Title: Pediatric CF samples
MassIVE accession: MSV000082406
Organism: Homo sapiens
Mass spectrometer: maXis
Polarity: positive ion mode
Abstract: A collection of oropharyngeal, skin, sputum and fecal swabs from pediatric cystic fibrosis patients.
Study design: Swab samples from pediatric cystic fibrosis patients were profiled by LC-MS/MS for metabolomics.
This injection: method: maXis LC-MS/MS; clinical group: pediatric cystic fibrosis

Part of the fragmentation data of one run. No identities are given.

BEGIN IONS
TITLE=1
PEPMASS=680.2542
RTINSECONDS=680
267.1573 31
279.1563 24
337.1025 483
338.1070 85
361.2360 71
365.1342 999
366.1371 235
367.1423 28
677.5287 53
678.5265 39
END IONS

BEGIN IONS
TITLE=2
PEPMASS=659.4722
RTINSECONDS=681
115.0766 107
133.0525 98
225.0744 252
226.9476 116
233.0775 117
268.2636 97
283.2830 101
295.2554 107
311.2897 388
319.2997 100
339.1938 97
345.2045 224
361.2386 198
467.8136 119
501.3800 106
657.4172 136
657.5076 386
659.4670 999
END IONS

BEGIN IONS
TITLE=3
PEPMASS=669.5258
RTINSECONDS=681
189.0860 32
227.1983 41
228.2008 56
323.2578 47
325.1979 57
365.1359 85
366.1414 25
383.2160 66
385.2304 22
387.2179 51
387.2513 106
403.2378 23
415.2934 23
599.4568 29
666.5715 43
667.4856 68
667.5854 30
669.5251 999
END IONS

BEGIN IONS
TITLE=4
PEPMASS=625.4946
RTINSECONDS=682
175.1316 62
228.1997 40
255.1506 38
279.2297 45
315.1578 49
325.1975 96
329.2060 86
343.1807 60
343.2211 56
369.2411 106
371.2442 98
447.2918 127
448.2916 60
505.3348 81
563.3765 94
621.4138 92
622.5380 48
625.4999 999
END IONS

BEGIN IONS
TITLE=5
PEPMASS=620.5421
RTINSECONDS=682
89.0551 37
101.0550 26
111.0807 29
133.0852 43
145.1096 26
149.1397 33
174.9408 28
227.1974 999
228.2006 136
269.2502 27
307.1858 167
308.1919 66
317.2077 28
319.1845 109
359.2785 33
617.4696 50
618.4202 31
618.4847 28
END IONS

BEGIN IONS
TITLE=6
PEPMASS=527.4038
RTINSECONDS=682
105.0695 51
140.0787 48
153.0822 44
199.1313 42
242.1296 44
243.1323 999
244.1350 155
245.1529 49
259.2105 43
271.1630 56
289.0618 49
358.2848 52
397.3562 39
399.3357 61
493.4423 41
524.4431 56
525.4292 43
527.4008 361
END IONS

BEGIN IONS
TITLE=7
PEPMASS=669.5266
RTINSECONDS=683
149.1285 33
151.1086 41
227.1998 76
228.2024 61
283.2554 44
311.2971 25
323.2600 34
325.1985 41
365.1303 128
366.1376 44
383.2206 129
385.2342 45
387.2507 116
401.2259 30
666.5300 36
666.5721 39
667.4877 79
669.5266 999
END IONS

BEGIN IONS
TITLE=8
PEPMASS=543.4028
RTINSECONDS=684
91.0503 80
133.1016 155
147.0785 82
158.9574 78
164.9142 75
171.1115 91
212.0065 67
224.1688 67
235.1261 160
247.1248 95
259.1265 999
260.1300 105
261.1422 372
273.1583 75
307.2470 77
365.1375 82
472.3810 75
543.4037 310
END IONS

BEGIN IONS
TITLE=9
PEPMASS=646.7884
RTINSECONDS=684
99.0763 144
115.0712 119
117.0874 323
157.1192 176
175.1288 437
186.1210 145
233.1725 436
313.1911 121
337.1044 999
389.2498 293
438.2846 141
439.2923 125
447.2923 646
505.3349 423
506.3360 155
561.3555 157
563.3792 270
621.4173 504
END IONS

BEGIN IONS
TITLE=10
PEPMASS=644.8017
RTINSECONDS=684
115.0711 463
117.0873 750
157.1183 563
175.1292 951
185.1125 328
215.1441 333
233.1727 422
291.2148 441
313.1992 320
331.2061 505
389.2531 590
429.2798 320
438.2895 478
447.2893 999
505.3332 728
506.3371 332
563.3735 589
621.4151 719
END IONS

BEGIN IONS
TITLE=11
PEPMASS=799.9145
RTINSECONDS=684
115.0722 283
117.0858 321
157.1183 999
175.1263 443
186.1196 244
227.1952 216
233.1700 539
337.1045 209
447.2914 179
505.3333 194
514.3557 177
619.3949 199
679.4671 311
737.5051 375
796.6537 394
797.5383 332
797.5884 325
797.6456 283
END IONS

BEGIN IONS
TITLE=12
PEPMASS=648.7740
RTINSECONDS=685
115.0712 27
117.0880 46
175.1239 33
233.1754 48
244.1672 28
291.2145 47
337.1030 999
338.1041 95
389.2467 41
409.2664 54
409.7656 40
438.2905 38
447.2927 68
448.3011 29
505.3322 85
563.3765 54
621.4258 41
648.7768 111
END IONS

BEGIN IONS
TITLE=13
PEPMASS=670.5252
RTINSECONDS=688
165.0859 169
283.2622 230
325.1931 233
343.2108 196
365.1380 329
366.1367 130
383.2131 178
384.2206 125
385.2316 157
387.2441 122
389.2267 267
413.2972 133
599.4626 189
607.4627 178
648.4452 294
667.4893 314
667.5405 124
670.5279 999
END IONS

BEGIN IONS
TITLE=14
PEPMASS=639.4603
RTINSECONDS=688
115.0719 229
117.0839 178
157.1193 275
175.1295 350
233.1723 344
291.2088 184
325.1934 836
329.1990 131
337.1022 999
338.1023 211
393.2263 114
425.2998 145
447.2839 150
505.3342 163
600.4527 128
621.4292 164
636.5207 273
637.4916 408
END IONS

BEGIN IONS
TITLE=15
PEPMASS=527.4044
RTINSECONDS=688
82.9420 70
147.1134 72
158.9629 75
184.8783 68
195.1241 100
215.1007 968
216.1057 79
217.1011 67
231.0609 92
233.1064 79
243.1352 356
244.1325 105
244.2663 90
291.1181 82
325.1910 74
335.2798 74
524.4323 91
527.4017 999
END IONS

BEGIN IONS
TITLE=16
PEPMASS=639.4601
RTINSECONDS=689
115.0688 185
117.0869 670
157.1198 263
175.1309 242
233.1717 497
291.2194 144
313.2087 156
325.1922 945
326.2030 193
337.1038 999
353.2030 131
380.2411 139
390.2576 172
447.2992 353
621.4254 147
637.4734 146
637.5399 132
639.4608 149
END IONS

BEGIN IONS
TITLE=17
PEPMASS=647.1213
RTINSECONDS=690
115.0703 220
117.0880 554
157.1194 216
175.1306 610
186.1216 358
215.1420 287
233.1716 440
273.1861 212
291.2126 281
337.1032 999
380.2448 209
389.2488 614
409.2622 212
447.2901 560
505.3345 642
506.3362 227
563.3754 467
621.4176 521
END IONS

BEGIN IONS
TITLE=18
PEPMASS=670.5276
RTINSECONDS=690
255.2283 176
261.2214 99
311.2838 154
317.2054 99
325.1997 130
326.2023 99
365.1320 180
366.1334 107
385.2344 190
386.2383 132
387.2498 163
389.2410 101
648.0997 515
648.4310 165
648.7702 168
667.4920 219
668.5049 170
670.5291 999
END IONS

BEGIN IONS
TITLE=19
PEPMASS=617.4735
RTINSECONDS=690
110.1036 26
151.0942 38
227.1985 999
228.2013 116
235.2265 36
239.1444 28
303.1572 75
303.1849 43
307.1864 76
311.2892 46
319.1862 267
320.1918 75
331.2204 44
471.3841 45
472.3801 27
483.2300 28
615.4853 39
617.4681 31
END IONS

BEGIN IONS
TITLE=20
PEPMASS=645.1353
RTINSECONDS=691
117.0868 815
157.1188 453
175.1303 811
186.1205 729
215.1412 473
233.1716 702
273.1840 425
291.2152 460
371.2378 303
389.2491 905
438.2857 434
447.2915 999
448.2950 417
505.3348 794
563.3808 608
564.3805 390
621.4153 866
643.4879 331
END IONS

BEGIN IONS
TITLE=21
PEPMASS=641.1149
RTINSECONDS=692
115.0728 302
117.0887 637
157.1181 266
159.1336 224
166.1241 190
175.1303 999
195.1467 192
233.1710 819
244.1613 193
291.2127 310
325.1943 701
337.1041 654
389.2469 240
447.2945 310
505.3384 651
563.3719 303
621.4239 368
639.4968 183
END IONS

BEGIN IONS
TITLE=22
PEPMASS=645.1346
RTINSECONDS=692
115.0710 390
117.0869 940
157.1171 401
175.1305 953
186.1207 599
233.1721 999
291.2136 388
313.1946 295
380.2445 358
389.2470 528
409.2675 350
438.2863 313
447.2912 783
505.3324 774
563.3771 723
621.4183 664
622.4208 254
643.4868 295
END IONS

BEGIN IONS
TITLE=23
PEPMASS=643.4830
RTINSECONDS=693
115.0707 306
117.0859 648
157.1187 558
175.1297 999
186.1197 346
197.1108 289
215.1419 270
233.1730 747
291.2127 392
389.2500 658
438.2888 259
447.2906 644
505.3319 815
563.3752 710
564.3776 262
621.4170 627
622.4183 238
643.4909 286
END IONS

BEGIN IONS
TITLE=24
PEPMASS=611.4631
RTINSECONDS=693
105.0647 134
109.0246 112
137.0501 96
241.1610 173
268.1452 90
299.1577 999
299.3082 101
300.1716 207
303.1927 139
327.1911 218
329.1965 110
337.0998 214
337.2432 93
525.4258 119
608.4229 181
609.4136 101
609.4619 142
611.4674 838
END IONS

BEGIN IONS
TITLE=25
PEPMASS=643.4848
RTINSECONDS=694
115.0715 270
117.0866 489
175.1293 726
186.1208 322
233.1719 829
291.2139 321
349.2549 239
380.2406 239
389.2495 595
409.2726 230
438.2849 240
447.2890 999
505.3313 713
563.3747 536
621.4195 631
622.4232 262
641.4782 232
643.4865 250
END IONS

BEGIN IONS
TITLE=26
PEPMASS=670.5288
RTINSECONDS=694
158.9612 242
228.1746 172
279.1929 301
293.1699 199
325.1949 779
365.1332 410
366.1368 260
380.1510 166
385.2309 182
599.4600 199
600.4861 240
605.4539 227
648.4424 615
667.4986 594
667.5261 536
667.5753 195
668.5253 166
670.5297 999
END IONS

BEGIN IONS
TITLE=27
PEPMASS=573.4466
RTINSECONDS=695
95.0799 55
135.1141 53
227.1986 999
233.1555 46
261.1507 162
286.1917 44
289.1663 61
291.1921 189
292.2014 60
317.2041 166
319.2191 48
337.1030 281
338.1098 55
365.1348 132
366.1386 128
510.3836 49
571.4745 60
573.4426 207
END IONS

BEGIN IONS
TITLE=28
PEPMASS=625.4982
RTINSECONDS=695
119.0791 29
195.0963 45
195.1335 25
228.2021 31
277.2203 23
278.1830 24
295.1988 25
315.1563 25
317.1677 96
327.2152 33
341.2035 42
343.2233 61
397.3049 25
447.2742 24
556.4393 60
623.4489 48
623.5228 24
625.4948 999
END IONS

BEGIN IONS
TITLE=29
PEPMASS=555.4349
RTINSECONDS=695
105.0648 75
109.0933 97
120.0849 75
121.0948 72
132.0815 72
133.0950 104
145.0956 104
158.9499 78
162.0608 97
189.1613 88
243.1316 999
244.1329 155
273.1405 163
281.2414 80
282.2721 74
283.2888 95
333.1980 101
555.4371 607
END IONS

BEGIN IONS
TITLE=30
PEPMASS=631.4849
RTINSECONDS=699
100.1111 26
149.0954 23
175.1306 27
195.1339 21
226.9476 21
233.1647 28
317.1685 287
318.1710 84
323.2577 26
324.2659 21
325.1994 23
337.0928 33
389.2411 26
628.4447 26
628.4937 31
629.4733 999
629.5677 21
631.4821 186
END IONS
